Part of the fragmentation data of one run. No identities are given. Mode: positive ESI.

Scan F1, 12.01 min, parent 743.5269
x=740.8423 y=46, x=740.5040 y=100, x=740.1707 y=55, x=737.5023 y=73, x=679.4592 y=81, x=621.4162 y=68, x=583.3947 y=44, x=563.3725 y=57, x=525.3506 y=76, x=505.3363 y=66, x=496.8326 y=41, x=496.3299 y=89, x=467.8102 y=42, x=467.3099 y=85, x=447.2923 y=90, x=438.7901 y=48, x=438.2880 y=92, x=409.2671 y=78, x=389.2511 y=60, x=380.2477 y=49, x=175.1360 y=43, x=117.0944 y=58

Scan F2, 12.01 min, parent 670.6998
x=670.6993 y=100, x=667.6945 y=6, x=667.4396 y=13, x=667.1970 y=11, x=656.4440 y=4, x=621.4020 y=3, x=620.4128 y=4, x=563.3659 y=4, x=562.3703 y=4, x=533.3477 y=3, x=519.3367 y=4, x=504.3242 y=4, x=482.3149 y=4, x=453.2908 y=3, x=447.3011 y=4, x=446.2848 y=4, x=410.2625 y=3, x=409.2677 y=3, x=395.2547 y=4, x=133.0910 y=3, x=117.0962 y=4, x=87.0485 y=4

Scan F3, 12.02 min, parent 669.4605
x=667.9511 y=23, x=667.6965 y=27, x=667.4464 y=81, x=667.1945 y=100, x=666.9528 y=57, x=666.7062 y=25, x=666.4554 y=32, x=666.2055 y=48, x=665.9495 y=16, x=569.3786 y=19, x=555.3587 y=19, x=540.3558 y=15, x=533.3453 y=18, x=475.3076 y=18, x=467.8078 y=18, x=467.3123 y=18, x=424.2698 y=19, x=405.2453 y=16, x=226.9550 y=47, x=175.1353 y=21, x=158.9674 y=21, x=117.0955 y=23

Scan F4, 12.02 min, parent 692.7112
x=692.7142 y=100, x=690.4608 y=6, x=689.4481 y=7, x=689.2143 y=5, x=669.4017 y=5, x=612.4172 y=6, x=583.3904 y=6, x=563.3708 y=7, x=554.8773 y=8, x=554.3719 y=7, x=525.3499 y=9, x=496.3299 y=10, x=467.3069 y=12, x=447.2903 y=7, x=438.2900 y=9, x=410.2610 y=6, x=409.2686 y=7, x=380.2480 y=6, x=375.2256 y=5, x=186.1272 y=6, x=175.1368 y=5, x=117.0944 y=6

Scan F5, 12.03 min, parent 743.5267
x=740.5048 y=74, x=737.4994 y=90, x=679.4612 y=69, x=621.4172 y=61, x=563.3766 y=55, x=554.8740 y=39, x=554.3723 y=57, x=525.3495 y=72, x=505.3329 y=68, x=496.8319 y=50, x=496.3307 y=93, x=467.8111 y=51, x=467.3101 y=85, x=447.2928 y=81, x=438.7913 y=41, x=438.2893 y=100, x=409.7704 y=47, x=409.2693 y=82, x=389.2513 y=53, x=380.2474 y=45, x=175.1365 y=42, x=117.0944 y=60

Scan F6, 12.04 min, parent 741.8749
x=738.5049 y=34, x=737.5001 y=73, x=679.4589 y=62, x=621.4166 y=49, x=563.3759 y=49, x=554.3727 y=64, x=525.8575 y=37, x=525.3527 y=70, x=505.3354 y=59, x=496.8301 y=43, x=496.3304 y=81, x=467.8122 y=46, x=467.3087 y=100, x=447.2939 y=72, x=438.7889 y=39, x=438.2885 y=81, x=409.7706 y=38, x=409.2673 y=81, x=389.2523 y=49, x=380.2472 y=53, x=175.1364 y=37, x=117.0943 y=43

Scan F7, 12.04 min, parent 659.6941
x=659.6954 y=100, x=657.4249 y=4, x=656.9421 y=6, x=656.6917 y=20, x=656.4374 y=21, x=656.1910 y=22, x=598.3987 y=4, x=569.8821 y=4, x=562.3727 y=4, x=540.3563 y=4, x=525.3498 y=4, x=511.3427 y=5, x=490.3119 y=4, x=475.3080 y=4, x=467.3150 y=4, x=446.2863 y=4, x=439.2814 y=4, x=438.2863 y=4, x=424.2768 y=5, x=417.2652 y=5, x=395.2505 y=4, x=117.0935 y=4

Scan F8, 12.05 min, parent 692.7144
x=692.7128 y=100, x=690.4611 y=7, x=689.4427 y=8, x=665.4296 y=7, x=621.4171 y=6, x=613.3995 y=6, x=583.3900 y=7, x=554.8745 y=6, x=554.3718 y=8, x=525.3517 y=8, x=518.3439 y=6, x=505.3350 y=7, x=496.8307 y=7, x=496.3272 y=10, x=467.3105 y=10, x=447.2929 y=7, x=438.2886 y=10, x=431.2791 y=8, x=410.2562 y=6, x=409.7650 y=5, x=409.2671 y=14, x=117.0949 y=7

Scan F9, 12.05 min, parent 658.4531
x=656.9399 y=23, x=656.6892 y=37, x=656.4440 y=67, x=656.1897 y=100, x=655.9395 y=74, x=637.4150 y=9, x=540.3564 y=12, x=533.3476 y=9, x=526.3431 y=10, x=511.3372 y=11, x=505.3306 y=9, x=467.3083 y=10, x=447.2918 y=11, x=438.2915 y=10, x=431.2794 y=9, x=417.2624 y=9, x=409.2683 y=10, x=395.2553 y=12, x=388.2458 y=9, x=216.9242 y=9, x=175.1382 y=11, x=157.1237 y=9

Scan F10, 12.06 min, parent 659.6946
x=659.6945 y=100, x=657.4456 y=5, x=656.9443 y=6, x=656.6877 y=14, x=656.4388 y=22, x=656.1887 y=17, x=655.9406 y=5, x=651.4284 y=5, x=569.3777 y=5, x=562.3694 y=4, x=555.3702 y=4, x=540.3552 y=4, x=533.3560 y=4, x=511.3365 y=5, x=496.3367 y=5, x=482.3191 y=5, x=475.3075 y=6, x=453.2954 y=6, x=447.2919 y=4, x=395.2534 y=4, x=133.0894 y=4, x=117.0957 y=4

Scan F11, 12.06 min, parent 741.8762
x=738.5052 y=31, x=737.5005 y=75, x=679.4587 y=63, x=621.4183 y=49, x=563.3759 y=49, x=554.3727 y=51, x=525.8547 y=38, x=525.3552 y=72, x=505.3352 y=61, x=496.8341 y=45, x=496.3310 y=83, x=467.8116 y=53, x=467.3106 y=100, x=447.2935 y=69, x=438.7918 y=44, x=438.2899 y=94, x=409.7708 y=38, x=409.2694 y=82, x=389.2534 y=51, x=380.2483 y=55, x=175.1363 y=33, x=117.0947 y=41

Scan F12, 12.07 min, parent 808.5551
x=808.5523 y=100, x=795.5409 y=5, x=759.8542 y=5, x=759.5179 y=5, x=745.5204 y=3, x=745.1749 y=3, x=562.3687 y=3, x=533.3510 y=3, x=525.3494 y=4, x=496.3280 y=3, x=475.3068 y=4, x=467.3105 y=4, x=447.2934 y=3, x=438.2880 y=5, x=417.2692 y=4, x=409.2717 y=4, x=388.2430 y=3, x=380.2505 y=3, x=175.1379 y=3, x=157.1252 y=3, x=117.0941 y=5, x=99.0836 y=4

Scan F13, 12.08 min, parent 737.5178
x=735.4517 y=38, x=679.4609 y=80, x=621.4164 y=68, x=563.3759 y=69, x=554.3693 y=48, x=525.3489 y=36, x=505.3364 y=80, x=496.8355 y=34, x=496.3322 y=76, x=467.8145 y=35, x=467.3105 y=83, x=447.2941 y=100, x=438.7907 y=31, x=438.2879 y=71, x=409.2679 y=54, x=389.2517 y=72, x=380.2486 y=41, x=233.1770 y=42, x=186.1274 y=36, x=175.1364 y=74, x=157.1261 y=47, x=117.0950 y=87

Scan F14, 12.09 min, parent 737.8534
x=679.4622 y=77, x=621.4177 y=70, x=563.3772 y=77, x=554.3748 y=44, x=525.8519 y=32, x=525.3518 y=58, x=505.3369 y=81, x=496.3329 y=81, x=467.8132 y=32, x=467.3116 y=100, x=447.2951 y=87, x=438.7945 y=31, x=438.2902 y=86, x=409.2697 y=82, x=389.2531 y=64, x=380.2493 y=53, x=331.2131 y=30, x=233.1775 y=33, x=186.1286 y=38, x=175.1364 y=63, x=157.1260 y=32, x=117.0953 y=89

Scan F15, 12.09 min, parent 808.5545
x=808.5549 y=100, x=760.1863 y=4, x=759.8522 y=4, x=759.5280 y=4, x=745.1833 y=4, x=744.8457 y=5, x=737.5049 y=3, x=562.3683 y=4, x=533.3524 y=3, x=505.3341 y=3, x=504.3303 y=4, x=475.3092 y=7, x=467.3106 y=4, x=447.2958 y=3, x=446.2918 y=4, x=438.2903 y=3, x=409.2675 y=3, x=389.2532 y=3, x=388.2479 y=4, x=175.1374 y=5, x=117.0945 y=7, x=99.0847 y=5

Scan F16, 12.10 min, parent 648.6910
x=648.6904 y=100, x=646.9338 y=10, x=646.4336 y=10, x=646.1973 y=5, x=645.9444 y=9, x=645.6852 y=21, x=645.4308 y=33, x=645.1820 y=44, x=644.9318 y=4, x=634.4332 y=6, x=634.1718 y=4, x=598.3937 y=4, x=591.3922 y=4, x=583.3954 y=6, x=526.3345 y=4, x=525.8575 y=4, x=525.3527 y=5, x=518.3407 y=7, x=475.3063 y=4, x=431.2811 y=4, x=402.2649 y=4, x=175.1379 y=5

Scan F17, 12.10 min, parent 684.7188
x=684.7177 y=26, x=682.9586 y=5, x=682.7105 y=9, x=682.4604 y=26, x=682.2102 y=51, x=682.1326 y=3, x=681.9590 y=66, x=681.8133 y=3, x=681.7093 y=100, x=681.6370 y=4, x=681.4590 y=53, x=681.2128 y=3, x=678.4528 y=2, x=671.2032 y=4, x=670.9498 y=6, x=670.7034 y=9, x=670.4536 y=7, x=620.4179 y=2, x=583.3964 y=3, x=562.3729 y=3, x=525.3511 y=3, x=496.3286 y=3

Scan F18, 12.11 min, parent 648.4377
x=648.4376 y=100, x=646.9282 y=6, x=646.4334 y=9, x=645.9327 y=8, x=645.6876 y=17, x=645.4344 y=37, x=645.1849 y=29, x=644.9299 y=18, x=607.3998 y=4, x=583.3970 y=5, x=547.3694 y=4, x=540.3539 y=4, x=533.3463 y=4, x=511.3440 y=5, x=496.3270 y=5, x=482.3119 y=4, x=467.3067 y=6, x=447.2924 y=4, x=446.2875 y=5, x=405.2486 y=5, x=380.2501 y=5, x=373.7448 y=5

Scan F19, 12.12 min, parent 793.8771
x=793.8790 y=100, x=774.1970 y=4, x=745.8535 y=5, x=745.5170 y=10, x=745.1804 y=16, x=744.8470 y=15, x=709.4778 y=3, x=540.3583 y=4, x=511.3364 y=5, x=505.3376 y=4, x=482.8184 y=3, x=482.3144 y=4, x=467.3113 y=6, x=453.7969 y=4, x=453.3002 y=5, x=447.2935 y=3, x=438.2880 y=6, x=424.2755 y=4, x=409.2711 y=4, x=395.2538 y=4, x=175.1372 y=5, x=157.1251 y=4

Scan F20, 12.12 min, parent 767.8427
x=765.7651 y=2, x=765.5292 y=8, x=765.2608 y=3, x=765.1942 y=6, x=764.8610 y=16, x=764.5270 y=24, x=764.1868 y=21, x=763.8523 y=3, x=746.8514 y=2, x=746.5201 y=5, x=746.1860 y=15, x=745.8521 y=34, x=745.5148 y=63, x=745.1812 y=100, x=744.8464 y=83, x=744.5073 y=2, x=482.3131 y=2, x=438.2907 y=2, x=424.2790 y=2, x=226.9559 y=8, x=175.1380 y=2, x=117.0939 y=2

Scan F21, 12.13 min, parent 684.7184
x=684.7151 y=28, x=682.7086 y=9, x=682.4587 y=19, x=682.2112 y=46, x=682.1144 y=3, x=681.9570 y=74, x=681.8522 y=3, x=681.8076 y=3, x=681.7092 y=100, x=681.4574 y=57, x=681.2115 y=4, x=671.1967 y=3, x=670.9547 y=7, x=670.7020 y=8, x=670.4503 y=8, x=525.3516 y=2, x=496.3336 y=2, x=467.3114 y=3, x=409.2672 y=2, x=389.2538 y=4, x=380.2550 y=2, x=99.0843 y=3

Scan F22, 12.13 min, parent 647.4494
x=645.9350 y=12, x=645.6832 y=55, x=645.4330 y=100, x=645.1844 y=97, x=644.9333 y=92, x=641.4512 y=10, x=612.4071 y=10, x=605.4031 y=10, x=583.3989 y=11, x=562.3726 y=11, x=554.3710 y=12, x=547.3612 y=10, x=540.8599 y=11, x=540.3630 y=10, x=525.8577 y=12, x=525.3521 y=18, x=496.3286 y=10, x=475.3025 y=12, x=467.8187 y=11, x=447.2959 y=11, x=424.2745 y=12, x=389.2569 y=12

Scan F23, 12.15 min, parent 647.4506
x=645.9375 y=16, x=645.6927 y=38, x=645.4326 y=78, x=645.1845 y=100, x=644.9363 y=58, x=621.4211 y=12, x=612.4084 y=17, x=583.3978 y=12, x=554.3724 y=14, x=533.3500 y=14, x=511.3391 y=12, x=496.3337 y=18, x=489.3192 y=16, x=467.3145 y=14, x=460.3049 y=16, x=453.2916 y=12, x=431.2863 y=13, x=409.7734 y=12, x=402.2626 y=15, x=395.2513 y=13, x=373.2385 y=12, x=351.2246 y=13

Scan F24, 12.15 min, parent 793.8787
x=793.8802 y=100, x=745.5146 y=6, x=745.1826 y=13, x=744.8449 y=11, x=679.4589 y=4, x=569.3784 y=5, x=563.3784 y=3, x=540.3578 y=4, x=525.3546 y=4, x=511.3404 y=4, x=505.3346 y=4, x=496.3353 y=4, x=482.3169 y=4, x=467.8135 y=3, x=467.3110 y=4, x=453.2953 y=5, x=447.2949 y=4, x=438.7913 y=3, x=438.2890 y=5, x=424.2763 y=4, x=175.1363 y=4, x=117.0942 y=6

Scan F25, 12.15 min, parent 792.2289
x=789.2081 y=51, x=788.8793 y=51, x=767.5112 y=42, x=745.8459 y=42, x=745.5178 y=66, x=745.1812 y=100, x=744.8449 y=83, x=737.5035 y=50, x=525.3544 y=47, x=511.8400 y=45, x=511.3383 y=67, x=496.3340 y=54, x=482.3167 y=72, x=467.3118 y=60, x=453.2990 y=50, x=447.2947 y=55, x=438.2911 y=55, x=380.2461 y=42, x=175.1367 y=52, x=117.0947 y=84, x=115.0789 y=43, x=99.0840 y=53

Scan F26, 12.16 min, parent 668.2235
x=666.4626 y=85, x=666.2056 y=91, x=648.9391 y=54, x=648.6910 y=80, x=648.4350 y=81, x=592.3836 y=53, x=563.3660 y=60, x=554.3769 y=56, x=525.3505 y=71, x=505.3279 y=71, x=496.3352 y=59, x=467.3105 y=100, x=460.3069 y=48, x=447.2937 y=71, x=438.7897 y=51, x=438.2943 y=84, x=409.2686 y=76, x=226.9540 y=85, x=175.1374 y=47, x=158.9682 y=69, x=117.0960 y=47, x=99.0862 y=47

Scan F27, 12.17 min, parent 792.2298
x=789.2034 y=43, x=745.5172 y=71, x=745.1847 y=100, x=744.8472 y=78, x=737.5067 y=44, x=679.4621 y=50, x=651.4331 y=43, x=598.4025 y=40, x=569.3794 y=39, x=511.3364 y=52, x=505.3391 y=41, x=496.3320 y=54, x=482.3185 y=68, x=467.3145 y=81, x=453.2987 y=52, x=438.2884 y=44, x=424.2720 y=58, x=380.2485 y=39, x=233.1785 y=42, x=175.1368 y=55, x=157.1251 y=53, x=117.0950 y=55

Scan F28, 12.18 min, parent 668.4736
x=666.4581 y=80, x=666.2028 y=79, x=665.9564 y=100, x=648.9426 y=77, x=648.6870 y=60, x=648.4434 y=62, x=621.4114 y=59, x=583.3987 y=52, x=563.3683 y=50, x=525.8549 y=53, x=525.3499 y=66, x=511.3402 y=52, x=505.3265 y=50, x=496.3291 y=75, x=467.3091 y=76, x=438.2901 y=57, x=409.2687 y=64, x=389.2456 y=68, x=380.2497 y=71, x=349.1863 y=49, x=226.9543 y=92, x=117.0956 y=51

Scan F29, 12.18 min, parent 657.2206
x=583.8975 y=50, x=583.3955 y=64, x=554.3747 y=51, x=525.3570 y=54, x=512.3322 y=47, x=505.3371 y=45, x=496.3388 y=74, x=489.3217 y=47, x=467.8112 y=45, x=467.3108 y=94, x=460.3043 y=49, x=454.2846 y=47, x=447.2934 y=53, x=438.2894 y=100, x=431.2787 y=47, x=409.2727 y=73, x=402.2617 y=53, x=396.2462 y=57, x=389.2537 y=44, x=380.2462 y=55, x=175.1358 y=48, x=157.1272 y=44

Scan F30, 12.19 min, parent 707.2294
x=707.2290 y=100, x=705.4750 y=10, x=704.9670 y=8, x=704.4733 y=12, x=704.2235 y=12, x=703.9716 y=23, x=703.7211 y=17, x=692.7217 y=6, x=671.4514 y=6, x=670.7045 y=7, x=606.4026 y=6, x=584.3888 y=8, x=526.3560 y=6, x=511.3399 y=6, x=496.3293 y=7, x=467.3093 y=8, x=447.2932 y=8, x=410.2601 y=7, x=177.1173 y=6, x=175.1363 y=6, x=157.1271 y=7, x=117.0960 y=7

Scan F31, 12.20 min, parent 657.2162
x=654.4224 y=58, x=653.4031 y=63, x=612.4149 y=61, x=583.3931 y=57, x=554.3730 y=80, x=547.3663 y=89, x=541.3518 y=70, x=525.3542 y=74, x=518.3430 y=66, x=496.3344 y=100, x=489.3208 y=55, x=483.3067 y=81, x=468.3108 y=53, x=467.3120 y=96, x=460.2998 y=61, x=438.7977 y=57, x=438.2843 y=68, x=425.2693 y=64, x=409.2672 y=94, x=389.2511 y=68, x=380.2516 y=80, x=175.1367 y=56

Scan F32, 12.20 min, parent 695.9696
x=695.9678 y=100, x=693.4614 y=23, x=693.2143 y=37, x=692.9650 y=69, x=692.7124 y=82, x=692.4628 y=50, x=681.9568 y=13, x=681.4503 y=14, x=613.4095 y=12, x=584.3842 y=9, x=555.3609 y=9, x=526.3507 y=10, x=525.3483 y=10, x=496.3344 y=13, x=475.3097 y=10, x=468.3041 y=11, x=467.3056 y=9, x=409.2764 y=9, x=388.2442 y=9, x=226.9545 y=13, x=175.1376 y=10, x=117.0944 y=16

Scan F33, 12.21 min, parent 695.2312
x=695.2266 y=13, x=693.7072 y=12, x=693.4637 y=29, x=693.2132 y=39, x=692.9624 y=73, x=692.7164 y=100, x=692.4629 y=58, x=691.9678 y=14, x=691.7297 y=11, x=681.9663 y=10, x=681.7156 y=11, x=681.4548 y=15, x=526.3383 y=13, x=525.3480 y=10, x=438.2911 y=10, x=409.2731 y=11, x=380.2494 y=14, x=226.9557 y=11, x=175.1351 y=11, x=157.1266 y=11, x=133.0893 y=11, x=117.0936 y=16

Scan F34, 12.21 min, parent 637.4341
x=637.4334 y=100, x=635.9166 y=6, x=635.4144 y=14, x=634.9227 y=12, x=634.6792 y=24, x=634.4223 y=40, x=634.1749 y=35, x=633.9266 y=19, x=621.4186 y=8, x=583.3973 y=9, x=525.8568 y=9, x=525.3514 y=11, x=496.3252 y=9, x=467.3079 y=9, x=447.2943 y=8, x=438.2874 y=11, x=424.2776 y=7, x=409.2683 y=8, x=226.9548 y=18, x=158.9697 y=9, x=157.1079 y=7, x=117.0929 y=7

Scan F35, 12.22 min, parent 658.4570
x=656.9359 y=58, x=656.4398 y=77, x=655.9301 y=65, x=628.4121 y=60, x=621.4283 y=57, x=599.3896 y=55, x=583.3940 y=68, x=555.3788 y=59, x=554.8793 y=55, x=554.3744 y=79, x=525.3558 y=100, x=496.3310 y=83, x=467.8149 y=66, x=467.3136 y=87, x=447.2883 y=64, x=438.2889 y=94, x=402.2610 y=63, x=389.2533 y=69, x=363.2013 y=62, x=177.1169 y=56, x=175.1374 y=94, x=117.0940 y=87

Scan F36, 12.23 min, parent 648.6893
x=648.6899 y=100, x=646.4300 y=5, x=641.4404 y=4, x=635.4253 y=4, x=607.4006 y=4, x=583.3932 y=4, x=555.3666 y=4, x=554.3791 y=5, x=548.3533 y=4, x=526.3424 y=4, x=525.3538 y=4, x=519.3422 y=4, x=518.3425 y=4, x=496.3276 y=6, x=467.3136 y=4, x=461.3056 y=4, x=460.2997 y=5, x=431.2825 y=4, x=409.2693 y=5, x=402.2599 y=5, x=117.0936 y=4, x=115.0798 y=5

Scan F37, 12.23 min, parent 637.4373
x=637.4344 y=100, x=635.4225 y=8, x=634.9277 y=11, x=634.6750 y=12, x=634.4271 y=27, x=634.1782 y=25, x=633.9260 y=11, x=623.4017 y=5, x=583.9090 y=5, x=583.3951 y=6, x=554.3743 y=7, x=525.3613 y=7, x=496.8342 y=5, x=496.3344 y=6, x=467.3129 y=7, x=447.2932 y=6, x=438.2890 y=5, x=409.2733 y=10, x=389.2596 y=5, x=226.9555 y=11, x=175.1351 y=5, x=87.0479 y=9

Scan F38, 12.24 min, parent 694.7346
x=693.2138 y=35, x=692.9655 y=75, x=692.7138 y=100, x=692.4623 y=79, x=692.2241 y=14, x=691.9717 y=16, x=691.7272 y=16, x=691.4619 y=20, x=681.9568 y=11, x=681.4608 y=12, x=679.4575 y=14, x=555.3641 y=19, x=554.3683 y=14, x=526.3453 y=11, x=525.3475 y=13, x=496.8366 y=11, x=496.3346 y=21, x=438.2950 y=12, x=226.9548 y=11, x=175.1355 y=15, x=133.0913 y=12, x=99.0844 y=11

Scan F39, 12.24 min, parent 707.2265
x=707.2259 y=100, x=705.4527 y=7, x=704.2350 y=10, x=703.9713 y=10, x=703.7206 y=18, x=670.7045 y=6, x=667.4282 y=8, x=540.3533 y=7, x=496.3305 y=7, x=490.3152 y=7, x=482.3171 y=6, x=467.3133 y=7, x=461.2936 y=6, x=446.2908 y=7, x=438.2880 y=6, x=389.2445 y=6, x=352.2183 y=7, x=233.1815 y=8, x=157.1259 y=9, x=151.0898 y=10, x=133.0881 y=6, x=117.0952 y=10

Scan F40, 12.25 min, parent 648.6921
x=648.6896 y=100, x=621.4202 y=4, x=577.3847 y=6, x=554.3715 y=6, x=548.3549 y=4, x=547.3626 y=5, x=525.3505 y=7, x=519.3342 y=4, x=496.3331 y=7, x=489.3273 y=4, x=482.3251 y=4, x=467.3124 y=5, x=447.2950 y=4, x=438.2918 y=7, x=431.7849 y=3, x=431.2826 y=4, x=409.2717 y=6, x=380.2474 y=4, x=374.2346 y=4, x=175.1370 y=4, x=133.0897 y=5, x=117.0951 y=5

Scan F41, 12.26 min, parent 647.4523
x=645.1846 y=96, x=644.9345 y=48, x=621.4266 y=51, x=554.3754 y=69, x=548.3594 y=64, x=547.3583 y=43, x=525.8541 y=54, x=525.3572 y=79, x=518.3443 y=50, x=511.3413 y=43, x=496.8431 y=65, x=490.3181 y=51, x=489.3260 y=45, x=467.8149 y=52, x=467.3127 y=100, x=460.3028 y=63, x=438.7870 y=42, x=438.2921 y=53, x=435.2579 y=45, x=431.2887 y=62, x=389.2520 y=45, x=117.0945 y=64

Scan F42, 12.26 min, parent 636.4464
x=634.9229 y=37, x=634.6871 y=32, x=634.4283 y=73, x=634.1760 y=100, x=633.9249 y=48, x=621.4177 y=18, x=583.3965 y=37, x=555.3611 y=22, x=526.3572 y=20, x=525.8604 y=22, x=525.3589 y=21, x=496.3376 y=18, x=482.3206 y=17, x=467.8179 y=18, x=467.3111 y=28, x=447.2950 y=35, x=439.2847 y=18, x=438.2918 y=18, x=409.7705 y=19, x=380.2509 y=22, x=226.9538 y=64, x=158.9687 y=18

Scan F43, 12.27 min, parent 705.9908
x=704.4689 y=44, x=704.2289 y=49, x=703.9730 y=100, x=703.7264 y=72, x=703.4687 y=77, x=702.9889 y=39, x=685.4701 y=37, x=583.4011 y=41, x=475.3041 y=40, x=461.2998 y=44, x=447.2942 y=43, x=410.2601 y=38, x=389.2485 y=44, x=380.2445 y=42, x=233.1782 y=44, x=226.9570 y=38, x=177.1143 y=43, x=175.1366 y=60, x=157.1271 y=41, x=133.0878 y=50, x=117.0949 y=60, x=99.0863 y=48

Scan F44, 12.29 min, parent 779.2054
x=779.2043 y=100, x=737.5032 y=5, x=723.4837 y=4, x=679.4593 y=4, x=621.4189 y=5, x=547.3647 y=5, x=518.3429 y=6, x=505.3344 y=5, x=496.3310 y=6, x=489.3231 y=6, x=467.3108 y=8, x=460.3045 y=7, x=447.2922 y=5, x=438.7883 y=4, x=438.2918 y=8, x=431.2809 y=6, x=409.2689 y=5, x=402.2629 y=5, x=380.2475 y=4, x=175.1367 y=5, x=157.1261 y=4, x=117.0952 y=6

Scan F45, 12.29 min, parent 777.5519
x=774.8688 y=58, x=774.5328 y=77, x=774.1964 y=52, x=737.5052 y=77, x=723.4826 y=51, x=679.4650 y=67, x=621.4166 y=58, x=607.4047 y=49, x=525.3511 y=68, x=518.3444 y=56, x=496.3327 y=83, x=491.3231 y=54, x=489.3255 y=77, x=467.3084 y=50, x=460.3015 y=62, x=438.2888 y=77, x=433.2796 y=49, x=402.2604 y=58, x=380.2473 y=67, x=233.1765 y=52, x=175.1360 y=80, x=117.0949 y=100

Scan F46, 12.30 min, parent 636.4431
x=634.9363 y=31, x=634.4241 y=100, x=634.1776 y=79, x=633.9258 y=61, x=621.4199 y=35, x=554.3763 y=33, x=526.3547 y=25, x=525.3545 y=57, x=504.3398 y=24, x=497.3218 y=27, x=496.8388 y=34, x=496.3316 y=56, x=468.3075 y=25, x=467.8142 y=29, x=467.3114 y=37, x=447.2954 y=46, x=439.2840 y=25, x=438.2877 y=50, x=431.2830 y=25, x=409.2659 y=34, x=380.2490 y=27, x=226.9552 y=37

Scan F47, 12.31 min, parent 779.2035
x=779.2045 y=100, x=737.4996 y=4, x=679.4590 y=4, x=621.4214 y=4, x=576.3887 y=4, x=547.3617 y=5, x=525.3512 y=4, x=518.3484 y=5, x=496.3305 y=5, x=489.3239 y=7, x=467.3112 y=5, x=460.3040 y=6, x=447.2934 y=5, x=438.2895 y=7, x=433.2801 y=4, x=431.2821 y=7, x=409.2685 y=7, x=402.2622 y=5, x=380.2489 y=5, x=373.2406 y=5, x=175.1362 y=5, x=117.0944 y=5

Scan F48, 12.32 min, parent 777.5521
x=774.8651 y=52, x=774.5286 y=57, x=737.5011 y=54, x=723.4877 y=60, x=679.4622 y=57, x=547.3655 y=54, x=525.3522 y=64, x=518.3462 y=74, x=496.3355 y=54, x=489.3232 y=80, x=467.3131 y=57, x=447.2948 y=74, x=438.2913 y=54, x=431.2834 y=94, x=409.2698 y=73, x=402.2621 y=66, x=389.2543 y=53, x=380.2489 y=55, x=233.1802 y=63, x=175.1371 y=78, x=157.1268 y=73, x=117.0949 y=100

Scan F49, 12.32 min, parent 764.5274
x=764.5287 y=100, x=745.5167 y=10, x=745.1813 y=17, x=744.8470 y=18, x=737.5001 y=9, x=679.4614 y=7, x=621.4187 y=7, x=563.3753 y=5, x=554.3752 y=7, x=525.8546 y=6, x=525.3508 y=7, x=505.3359 y=8, x=496.8352 y=6, x=496.3315 y=10, x=467.8127 y=7, x=467.3119 y=11, x=447.2946 y=9, x=438.2918 y=11, x=409.2665 y=11, x=389.2538 y=7, x=175.1369 y=6, x=117.0942 y=7

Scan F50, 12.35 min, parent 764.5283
x=764.5283 y=100, x=745.8483 y=8, x=745.5150 y=17, x=745.1825 y=37, x=744.8491 y=35, x=737.5026 y=7, x=679.4588 y=6, x=563.3820 y=5, x=554.3742 y=6, x=525.8542 y=5, x=525.3529 y=8, x=505.3331 y=5, x=496.8326 y=5, x=496.3308 y=6, x=467.8117 y=6, x=467.3118 y=11, x=447.2939 y=8, x=438.2915 y=8, x=409.7709 y=6, x=409.2675 y=5, x=389.2524 y=6, x=117.0951 y=6

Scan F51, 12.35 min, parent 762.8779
x=760.8589 y=14, x=760.5231 y=37, x=760.1912 y=79, x=759.8566 y=100, x=759.5219 y=76, x=745.5154 y=30, x=745.1841 y=41, x=744.8510 y=48, x=737.5045 y=11, x=679.4624 y=15, x=525.3533 y=13, x=505.3361 y=12, x=496.3339 y=15, x=467.3128 y=17, x=447.2960 y=14, x=438.2939 y=16, x=409.2687 y=16, x=389.2535 y=10, x=186.1260 y=10, x=175.1361 y=11, x=148.0078 y=15, x=117.0946 y=12

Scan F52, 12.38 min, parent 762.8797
x=760.8681 y=24, x=760.5259 y=57, x=760.1918 y=71, x=759.8582 y=100, x=759.5187 y=46, x=745.5155 y=35, x=745.1840 y=53, x=744.8498 y=57, x=737.5122 y=21, x=679.4596 y=19, x=563.3829 y=21, x=525.3456 y=20, x=502.2576 y=17, x=497.3326 y=17, x=447.2919 y=20, x=438.2887 y=21, x=380.2505 y=38, x=226.9545 y=37, x=216.9231 y=18, x=148.0086 y=42, x=117.0952 y=19, x=115.0815 y=16

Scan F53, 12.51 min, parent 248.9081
x=228.9385 y=16, x=226.9274 y=7, x=226.9006 y=12, x=224.9361 y=18, x=210.9279 y=64, x=206.9244 y=9, x=202.9032 y=12, x=200.9435 y=7, x=198.9382 y=7, x=196.9407 y=7, x=192.9180 y=97, x=182.9326 y=17, x=180.8977 y=8, x=174.9061 y=100, x=164.9212 y=34, x=158.9322 y=10, x=156.8964 y=27, x=146.9114 y=17, x=128.9016 y=20, x=112.9075 y=9, x=102.9762 y=22, x=84.9658 y=79

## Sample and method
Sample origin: Mus musculus
Acquired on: impact
Treatment: Trypanosoma cruzi infection (CL+Luc)
Health: Chagas disease (infected)
Latitude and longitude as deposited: 32.84 N, 117.26 W
Method: LC-MS C18 positive ESI, maXis Impact
Infection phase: post
Extract: 50% methanol
Time: day 14 post-infection
Material: feces
